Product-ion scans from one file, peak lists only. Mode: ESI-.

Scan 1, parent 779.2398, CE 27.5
mass/charge abundance
59.013 0.07
69.033 1.00
71.013 0.05
97.028 0.23
99.008 0.23
134.036 0.05
141.018 0.08
175.111 0.05
185.009 0.86
186.011 0.05
193.050 0.08
379.067 0.66
380.071 0.07
399.166 0.09

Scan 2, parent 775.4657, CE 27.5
mass/charge abundance
78.958 0.15
79.956 0.03
96.959 1.00
96.968 0.20

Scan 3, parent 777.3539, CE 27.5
mass/charge abundance
59.012 1.00
71.012 0.15
73.028 0.04
83.013 0.04
85.028 0.06
101.023 0.09
113.023 0.05
183.027 0.08
291.181 0.05
313.164 0.09
355.176 0.07
357.153 0.06
373.184 0.13
375.163 0.06

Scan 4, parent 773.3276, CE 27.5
mass/charge abundance
78.958 0.11
79.956 0.03
96.959 1.00
96.968 0.14

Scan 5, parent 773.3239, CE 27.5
mass/charge abundance
59.013 1.00
71.013 0.45
73.028 0.37
83.013 0.14
85.028 0.09
89.023 0.16
101.023 0.46
113.023 0.25
119.034 0.06
131.034 0.04
143.034 0.07
149.044 0.06
161.045 0.12
179.055 0.05

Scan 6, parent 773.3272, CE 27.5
mass/charge abundance
78.958 0.10
79.956 0.03
96.959 1.00
96.968 0.15

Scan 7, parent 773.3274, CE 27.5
mass/charge abundance
78.958 0.13
79.956 0.03
96.959 1.00
96.968 0.17

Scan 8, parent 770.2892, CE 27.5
mass/charge abundance
59.013 0.62
71.013 0.40
101.023 0.21
122.060 0.28
152.071 0.61
319.130 0.31
599.250 0.17
643.242 0.29
666.382 0.26
667.388 0.40
675.267 1.00
676.271 0.25
684.390 0.16
707.293 0.59

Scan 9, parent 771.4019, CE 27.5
mass/charge abundance
59.012 0.53
71.013 0.38
73.028 0.08
85.028 0.19
89.023 0.17
101.023 0.23
113.023 0.20
361.296 0.10
505.339 0.06
523.348 0.09
667.391 1.00
668.394 0.15
685.401 0.44
727.411 0.27

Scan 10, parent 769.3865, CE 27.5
mass/charge abundance
59.013 0.90
71.013 0.66
73.028 0.11
85.028 0.26
89.023 0.34
101.023 0.33
113.023 0.33
119.034 0.09
503.324 0.13
521.334 0.09
665.375 1.00
666.381 0.16
683.385 0.57
725.395 0.36

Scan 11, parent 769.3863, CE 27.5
mass/charge abundance
59.013 0.59
71.013 0.44
73.028 0.08
85.028 0.18
89.023 0.16
101.023 0.25
113.023 0.17
503.322 0.10
521.333 0.09
665.375 1.00
666.378 0.17
683.385 0.57
684.393 0.08
725.397 0.24

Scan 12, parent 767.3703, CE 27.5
mass/charge abundance
60.992 0.16
88.003 0.03
88.987 1.00
89.023 0.12

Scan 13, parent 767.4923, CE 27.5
mass/charge abundance
59.012 0.02
60.992 0.16
88.003 0.03
88.987 1.00
89.023 0.08

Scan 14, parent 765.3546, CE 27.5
mass/charge abundance
60.992 0.19
87.008 0.02
88.003 0.03
88.987 1.00
89.023 0.15

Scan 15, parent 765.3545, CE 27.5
mass/charge abundance
59.012 0.48
61.987 0.21
71.012 0.33
85.028 0.12
89.023 0.28
101.023 0.27
113.024 0.16
119.034 0.11
209.117 0.27
245.191 0.19
289.181 0.78
307.191 1.00
397.135 0.55
415.145 0.45

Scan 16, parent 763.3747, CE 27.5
mass/charge abundance
87.007 1.00
88.003 0.07

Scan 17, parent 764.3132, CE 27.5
mass/charge abundance
59.012 0.39
71.012 0.09
89.023 0.10
101.023 0.05
113.023 0.05
135.044 0.05
201.113 0.08
207.139 0.05
209.118 0.14
225.148 0.10
269.139 0.32
314.104 0.09
449.202 1.00
450.206 0.11

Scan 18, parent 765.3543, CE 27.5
mass/charge abundance
60.992 0.17
87.008 0.02
88.003 0.04
88.987 1.00
89.023 0.17

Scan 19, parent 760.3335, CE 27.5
mass/charge abundance
58.028 0.16
74.023 0.31
86.024 0.13
99.055 0.26
128.034 0.98
143.045 0.89
179.046 0.21
210.088 0.23
254.078 0.49
272.089 1.00
580.269 0.19
598.281 0.84
599.284 0.14
760.330 0.39

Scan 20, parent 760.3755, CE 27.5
mass/charge abundance
59.013 0.23
61.987 0.23
71.012 0.20
82.953 0.57
83.024 0.48
84.008 1.00
84.950 0.29
85.003 0.14
89.023 0.12
101.023 0.13
235.081 0.09
277.217 0.39
397.135 0.61
415.145 0.24

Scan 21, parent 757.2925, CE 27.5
mass/charge abundance
59.012 0.07
71.013 0.09
72.992 0.03
75.007 0.10
85.028 0.10
95.013 0.02
99.007 0.06
113.023 0.12
121.028 0.53
206.083 0.03
231.051 0.04
249.061 0.29
371.098 1.00
372.103 0.08

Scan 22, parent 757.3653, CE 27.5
mass/charge abundance
59.013 1.00
71.013 0.25
73.028 0.06
85.028 0.13
89.023 0.08
101.023 0.12
113.023 0.17
125.023 0.07
593.333 0.14
611.343 0.56
612.349 0.09
629.354 0.19
653.353 0.08
671.364 0.15

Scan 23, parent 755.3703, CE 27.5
mass/charge abundance
59.012 1.00
71.013 0.07
73.028 0.03
85.028 0.05
101.023 0.07
113.023 0.03
161.045 0.02
291.181 0.12
333.192 0.03

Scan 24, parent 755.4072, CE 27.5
mass/charge abundance
59.012 0.79
61.987 0.16
71.012 0.49
73.028 0.10
85.028 0.23
89.023 0.14
101.023 0.27
113.023 0.22
507.353 0.11
651.395 1.00
652.401 0.21
669.406 0.58
670.409 0.12
711.416 0.28

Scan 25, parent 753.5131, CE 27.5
mass/charge abundance
59.013 0.02
61.987 0.13
72.992 0.03
75.007 1.00
83.049 0.04
225.160 0.02
677.496 0.05
693.491 0.18
694.495 0.05

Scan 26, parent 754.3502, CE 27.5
mass/charge abundance
61.987 1.00

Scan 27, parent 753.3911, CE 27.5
mass/charge abundance
59.013 1.00
71.013 0.70
73.028 0.16
85.028 0.32
89.023 0.23
101.023 0.37
113.023 0.37
487.328 0.14
505.338 0.12
649.380 0.98
650.383 0.16
667.391 0.63
668.395 0.11
709.401 0.30

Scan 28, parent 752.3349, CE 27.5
mass/charge abundance
61.987 1.00

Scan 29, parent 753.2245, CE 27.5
mass/charge abundance
69.033 0.39
71.012 0.06
72.992 0.02
97.028 0.16
99.008 0.09
135.044 0.14
141.018 0.03
179.034 0.17
185.008 0.23
203.019 1.00
204.023 0.05
351.130 0.03
365.051 0.33
366.054 0.03

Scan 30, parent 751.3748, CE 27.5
mass/charge abundance
72.992 0.02
75.007 1.00
277.217 0.03
397.135 0.06
415.146 0.02

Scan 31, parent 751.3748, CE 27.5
mass/charge abundance
72.992 0.03
75.007 1.00
277.217 0.04
397.135 0.07
415.146 0.02

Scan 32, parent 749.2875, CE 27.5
mass/charge abundance
59.013 1.00
71.013 0.10
73.028 0.03
85.028 0.04
101.023 0.08
113.023 0.04
161.045 0.04
269.103 0.10
311.114 0.05

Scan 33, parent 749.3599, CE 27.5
mass/charge abundance
59.013 0.19
61.987 0.05
71.013 0.17
89.023 0.16
101.023 0.14
113.023 0.08
125.023 0.06
165.128 0.18
247.207 0.10
273.186 0.05
291.197 1.00
292.200 0.08
397.135 0.52
415.145 0.26

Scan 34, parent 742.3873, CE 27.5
mass/charge abundance
61.987 1.00
209.118 0.04
277.217 0.02

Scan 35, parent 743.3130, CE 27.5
mass/charge abundance
59.012 1.00
71.013 0.11
73.028 0.04
83.013 0.02
85.028 0.06
99.008 0.02
101.023 0.09
113.023 0.04
161.044 0.05
269.103 0.12
311.113 0.08
387.202 0.10

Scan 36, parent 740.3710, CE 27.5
mass/charge abundance
61.987 1.00

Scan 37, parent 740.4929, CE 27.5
mass/charge abundance
61.987 1.00

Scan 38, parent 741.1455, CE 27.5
mass/charge abundance
59.012 0.04
61.987 0.14
78.958 0.03
121.028 1.00
122.032 0.03
141.016 0.02
152.995 0.03
165.018 0.81
166.022 0.03
209.118 0.04
277.217 0.06
357.062 0.14
505.257 0.07
741.142 0.05

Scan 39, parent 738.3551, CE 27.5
mass/charge abundance
61.987 1.00

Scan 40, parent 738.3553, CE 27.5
mass/charge abundance
61.987 1.00

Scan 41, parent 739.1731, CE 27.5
mass/charge abundance
59.013 0.12
71.013 0.12
96.959 0.11
109.028 0.10
113.023 0.13
124.016 0.58
139.039 1.00
175.039 0.43
178.027 0.09
193.050 0.33
315.087 0.39
519.151 0.13
695.183 0.44
696.188 0.08

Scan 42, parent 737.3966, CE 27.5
mass/charge abundance
59.013 1.00
71.013 0.54
85.028 0.18
89.023 0.33
95.013 0.07
101.023 0.28
113.023 0.29
119.034 0.15
161.045 0.09
633.385 0.54
634.392 0.09
651.396 0.47
652.400 0.08
693.405 0.18

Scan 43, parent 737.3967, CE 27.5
mass/charge abundance
59.013 1.00
71.013 0.49
85.028 0.17
89.023 0.33
101.023 0.25
113.023 0.29
119.034 0.11
161.045 0.07
179.055 0.07
471.332 0.07
633.386 0.60
634.389 0.11
651.396 0.52
693.406 0.19

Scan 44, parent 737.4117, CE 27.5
mass/charge abundance
59.012 0.08
69.033 0.04
71.013 0.07
89.023 0.04
101.023 0.04
161.096 0.03
179.107 0.07
197.118 1.00
198.121 0.06
241.108 0.05
253.093 0.04
277.217 0.30
278.221 0.04
737.411 1.00

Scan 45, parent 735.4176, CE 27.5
mass/charge abundance
59.012 1.00
71.013 0.32
73.028 0.07
85.028 0.13
89.023 0.14
101.023 0.15
113.023 0.27
161.045 0.07
471.333 0.06
615.374 0.09
633.385 0.28
651.395 0.09
675.396 0.07
693.407 0.11

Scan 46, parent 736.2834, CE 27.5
mass/charge abundance
59.012 0.17
61.987 0.18
122.060 0.30
152.071 0.43
285.124 0.24
293.093 0.13
504.178 0.13
550.220 0.12
565.245 0.23
609.236 0.15
641.261 1.00
642.266 0.20
673.288 0.48
674.291 0.14

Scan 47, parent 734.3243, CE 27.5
mass/charge abundance
59.013 0.31
71.013 0.13
85.028 0.04
89.023 0.09
101.023 0.06
113.023 0.04
119.034 0.03
130.086 0.87
312.124 0.07
468.259 0.04
486.271 0.08
510.271 0.07
528.281 1.00
529.285 0.13

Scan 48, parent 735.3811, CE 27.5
mass/charge abundance
59.013 1.00
61.987 0.18
71.013 0.58
85.028 0.22
89.023 0.39
101.023 0.28
113.023 0.37
119.034 0.16
161.045 0.11
179.055 0.10
631.369 0.53
632.369 0.10
649.380 0.50
691.391 0.13

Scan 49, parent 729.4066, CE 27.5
mass/charge abundance
59.013 1.00
61.987 0.04
71.012 0.19
73.028 0.10
83.013 0.04
85.028 0.07
89.023 0.05
101.023 0.11
113.023 0.09
119.034 0.03
161.044 0.06
315.181 0.05
327.217 0.03
357.192 0.03

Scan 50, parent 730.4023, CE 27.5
mass/charge abundance
61.987 1.00

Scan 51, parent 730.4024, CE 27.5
mass/charge abundance
61.987 1.00

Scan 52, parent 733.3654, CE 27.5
mass/charge abundance
59.012 0.44
71.012 0.36
78.958 0.09
89.023 0.28
101.023 0.29
113.023 0.15
119.034 0.08
125.023 0.08
211.133 0.20
235.082 0.13
275.202 0.66
397.134 1.00
398.138 0.10
415.145 0.39

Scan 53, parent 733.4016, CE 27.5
mass/charge abundance
59.012 1.00
71.012 0.35
73.028 0.10
85.028 0.14
89.023 0.15
101.023 0.18
113.023 0.31
119.034 0.06
161.045 0.09
469.317 0.07
613.359 0.08
631.370 0.33
649.380 0.13
691.390 0.09

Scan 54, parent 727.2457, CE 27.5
mass/charge abundance
59.013 0.22
71.013 0.17
85.028 0.06
89.023 0.07
101.023 0.06
108.021 0.45
109.029 0.12
120.012 0.05
152.011 0.80
153.019 0.14
315.072 0.15
503.191 0.06
547.181 0.08
727.245 1.00

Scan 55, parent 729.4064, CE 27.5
mass/charge abundance
59.013 1.00
61.987 0.04
71.013 0.21
73.028 0.10
83.013 0.03
85.028 0.08
89.023 0.06
96.959 0.03
101.023 0.11
113.023 0.11
151.075 0.02
161.045 0.05
315.180 0.08
327.218 0.03

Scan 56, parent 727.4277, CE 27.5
mass/charge abundance
59.012 0.18
171.102 0.87
172.105 0.04
209.117 0.03
235.082 0.04
253.093 0.08
277.217 1.00
278.221 0.09
281.248 0.04

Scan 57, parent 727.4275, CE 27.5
mass/charge abundance
59.013 0.17
171.102 1.00
172.105 0.05
253.093 0.05
277.217 0.46
278.220 0.05
407.192 0.03

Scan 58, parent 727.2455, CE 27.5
mass/charge abundance
59.013 0.19
71.013 0.15
85.028 0.06
89.023 0.06
101.023 0.06
108.021 0.45
109.029 0.14
113.023 0.05
152.011 0.80
153.019 0.14
315.072 0.17
503.192 0.07
547.180 0.07
727.245 1.00

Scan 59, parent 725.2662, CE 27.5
mass/charge abundance
59.013 0.37
71.013 0.20
89.023 0.12
96.959 0.19
101.023 0.18
113.023 0.11
132.021 0.08
134.036 0.09
160.016 0.26
161.024 0.10
175.039 0.20
549.219 1.00
550.222 0.13
725.274 0.40

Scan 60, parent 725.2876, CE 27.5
mass/charge abundance
59.013 0.66
71.013 0.51
89.023 0.49
101.023 0.24
113.023 0.18
119.034 0.20
151.060 0.15
161.133 0.16
187.112 0.33
205.123 0.20
313.114 0.27
545.224 1.00
546.227 0.13
725.287 0.83

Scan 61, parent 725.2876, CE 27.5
mass/charge abundance
59.013 0.69
71.013 0.53
85.028 0.13
89.023 0.53
101.023 0.28
113.023 0.17
119.034 0.19
151.060 0.17
161.133 0.15
187.112 0.28
205.123 0.20
313.114 0.18
545.224 1.00
725.287 0.88

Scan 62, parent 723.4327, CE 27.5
mass/charge abundance
59.013 0.05
71.013 0.03
83.049 0.04
89.023 0.02
101.023 0.03
163.112 0.04
165.128 0.02
209.118 1.00
210.121 0.05
227.128 0.10
235.082 0.03
253.093 0.09
277.217 0.78
278.221 0.06

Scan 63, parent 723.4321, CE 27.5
mass/charge abundance
59.013 0.07
71.013 0.03
83.049 0.06
89.023 0.02
101.023 0.03
163.112 0.04
165.128 0.02
209.118 1.00
210.121 0.06
227.128 0.11
253.093 0.07
277.217 0.52
278.220 0.05

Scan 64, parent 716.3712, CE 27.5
mass/charge abundance
61.987 1.00

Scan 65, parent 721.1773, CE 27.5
mass/charge abundance
59.013 0.09
61.987 0.42
71.012 0.05
96.959 0.04
181.123 0.04
207.102 0.04
209.118 0.09
225.112 0.06
459.071 0.12
460.078 0.05
501.083 0.07
502.091 0.08
689.338 0.17
721.177 1.00

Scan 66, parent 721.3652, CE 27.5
mass/charge abundance
59.012 0.35
71.012 0.29
85.028 0.07
87.008 0.11
89.023 0.28
101.023 0.28
113.023 0.14
119.034 0.09
125.023 0.15
235.083 0.14
263.201 0.78
397.135 1.00
398.133 0.10
415.146 0.33

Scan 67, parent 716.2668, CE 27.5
mass/charge abundance
59.013 0.69
71.013 0.40
89.023 0.36
101.023 0.23
134.060 0.45
266.068 0.20
281.093 1.00
293.093 0.50
401.181 0.23
608.225 0.87
640.251 0.35
684.241 0.92
685.245 0.22
716.266 0.43

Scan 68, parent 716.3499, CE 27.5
mass/charge abundance
59.012 0.20
61.987 0.07
71.012 0.08
73.028 0.03
85.028 0.04
101.023 0.04
102.055 0.75
113.023 0.04
128.034 0.62
146.045 0.39
543.317 0.12
654.346 0.05
672.360 1.00
673.364 0.17

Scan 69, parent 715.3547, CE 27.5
mass/charge abundance
59.013 1.00
71.013 0.59
73.028 0.12
85.028 0.23
89.023 0.23
101.023 0.29
113.023 0.29
161.045 0.07
467.303 0.07
611.343 0.77
612.347 0.13
629.354 0.70
630.358 0.13
671.367 0.08

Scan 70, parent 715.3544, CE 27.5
mass/charge abundance
59.012 1.00
71.013 0.55
73.028 0.10
85.028 0.23
89.023 0.26
96.959 0.21
101.023 0.30
113.023 0.31
119.034 0.10
161.045 0.09
611.343 0.67
612.344 0.13
629.354 0.63
630.358 0.09

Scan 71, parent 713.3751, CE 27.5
mass/charge abundance
59.013 1.00
71.013 0.22
73.028 0.05
85.028 0.11
89.023 0.08
101.023 0.12
113.023 0.17
125.023 0.06
143.034 0.04
593.333 0.10
611.343 0.42
612.347 0.07
629.354 0.15
671.364 0.07

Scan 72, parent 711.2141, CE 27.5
mass/charge abundance
59.012 1.00
71.013 0.09
73.028 0.04
85.028 0.04
101.023 0.07
113.023 0.04
161.045 0.04
269.103 0.11
311.114 0.05
505.099 0.02

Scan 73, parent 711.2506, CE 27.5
mass/charge abundance
59.012 0.25
71.013 0.12
85.028 0.05
89.023 0.09
101.023 0.16
113.023 0.07
119.034 0.04
133.028 0.22
161.023 0.42
207.102 0.04
301.035 0.07
549.218 1.00
550.222 0.10
711.250 0.18

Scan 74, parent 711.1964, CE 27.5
mass/charge abundance
59.012 0.03
61.987 0.03
79.956 0.29
95.951 0.09
96.959 1.00
110.975 0.07
161.024 0.08
167.001 0.03
301.036 0.05
471.099 0.06
499.091 0.20
513.109 0.03
514.114 0.04
711.196 0.74

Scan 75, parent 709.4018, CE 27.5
mass/charge abundance
59.012 0.90
71.013 0.66
73.028 0.14
85.028 0.30
89.023 0.32
101.023 0.39
113.023 0.32
487.327 0.12
505.337 0.12
649.380 1.00
650.383 0.16
667.390 0.71
668.393 0.12
709.404 0.22

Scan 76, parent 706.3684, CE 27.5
mass/charge abundance
59.013 0.05
71.013 0.04
78.958 1.00
89.023 0.04
96.968 0.09
127.050 0.04
145.061 0.05
152.995 0.08
171.006 0.20
197.118 0.09
309.207 0.17
397.136 0.04
415.145 0.06
706.368 0.50

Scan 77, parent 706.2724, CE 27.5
mass/charge abundance
61.987 0.19
78.958 1.00
96.969 0.09
120.081 0.13
122.060 0.44
152.071 0.42
171.005 0.19
279.114 0.22
520.209 0.13
567.262 0.16
611.251 0.69
612.254 0.17
643.277 0.48
644.280 0.11

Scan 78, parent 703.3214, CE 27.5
mass/charge abundance
59.013 0.04
61.987 0.03
79.956 0.04
96.959 1.00
703.321 0.40

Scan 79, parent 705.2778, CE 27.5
mass/charge abundance
59.013 0.04
229.097 0.07
243.114 0.12
244.121 0.06
257.093 0.29
259.109 0.11
272.117 0.15
275.104 0.15
290.127 0.10
316.106 0.04
331.130 0.05
334.117 0.07
349.140 1.00
350.143 0.09

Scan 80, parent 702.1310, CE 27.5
mass/charge abundance
61.987 0.13
107.013 0.03
151.003 0.10
178.998 0.04
300.026 0.02
301.035 1.00
302.038 0.08
315.051 0.07
639.135 0.28
640.139 0.06

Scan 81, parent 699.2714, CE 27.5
mass/charge abundance
59.013 0.43
71.013 0.32
89.023 0.31
101.023 0.17
113.023 0.09
151.060 0.10
161.096 0.08
179.107 0.31
221.118 0.11
223.097 0.15
265.108 0.09
519.208 1.00
520.211 0.11
699.270 0.83

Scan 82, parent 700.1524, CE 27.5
mass/charge abundance
59.012 0.08
61.987 1.00

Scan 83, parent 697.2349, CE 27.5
mass/charge abundance
59.012 0.32
71.012 0.22
89.023 0.12
96.959 0.33
101.023 0.12
108.021 0.47
109.028 0.12
133.013 0.18
152.011 0.73
153.018 0.19
285.061 0.12
473.182 0.13
517.170 0.16
697.233 1.00

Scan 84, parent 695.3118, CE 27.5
mass/charge abundance
59.012 1.00
61.987 0.06
78.958 0.11
695.311 0.47

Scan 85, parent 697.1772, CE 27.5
mass/charge abundance
59.012 1.00
121.028 0.02

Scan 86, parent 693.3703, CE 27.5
mass/charge abundance
59.012 0.16
71.013 0.12
78.958 0.03
85.028 0.03
89.023 0.08
101.023 0.08
113.023 0.03
119.034 0.03
195.138 0.13
277.217 0.12
295.228 1.00
296.231 0.10
397.135 0.20
415.146 0.21

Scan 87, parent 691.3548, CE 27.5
mass/charge abundance
59.013 0.16
71.013 0.15
89.023 0.12
101.023 0.10
113.023 0.05
119.034 0.03
125.023 0.03
195.138 0.08
223.133 0.05
275.202 0.04
293.212 1.00
294.216 0.10
397.135 0.23
415.146 0.24

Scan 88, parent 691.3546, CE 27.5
mass/charge abundance
59.012 0.45
61.987 0.16
71.013 0.40
89.023 0.32
101.023 0.28
113.023 0.16
119.034 0.11
121.101 0.19
125.023 0.13
171.102 0.53
275.202 0.46
293.212 0.96
397.135 1.00
415.146 0.45

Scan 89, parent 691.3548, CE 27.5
mass/charge abundance
59.013 0.36
61.987 0.16
71.013 0.36
89.023 0.27
101.023 0.24
113.023 0.12
125.024 0.07
235.081 0.09
235.170 0.41
275.201 0.46
293.212 1.00
294.216 0.11
397.135 0.63
415.146 0.42

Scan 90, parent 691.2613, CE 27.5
mass/charge abundance
122.060 0.35
152.071 0.44
229.098 0.14
273.125 0.18
279.113 0.10
317.114 0.18
335.125 1.00
488.185 0.10
520.210 0.21
597.235 0.15
615.246 0.11
641.226 0.09
659.235 0.26
691.262 0.11

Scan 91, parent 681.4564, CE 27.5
mass/charge abundance
59.012 0.14
165.127 0.17
193.084 0.14
211.133 0.22
221.116 0.14
229.145 0.15
231.100 0.12
233.116 0.94
249.111 0.15
251.128 0.27
329.233 0.71
330.236 0.11
351.215 1.00
352.218 0.12

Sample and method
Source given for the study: Portulaca oleracea
MS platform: Q Exactive
Project: Reference metabolome of Portulaca oleracea, several tissues, redundant spectra removed
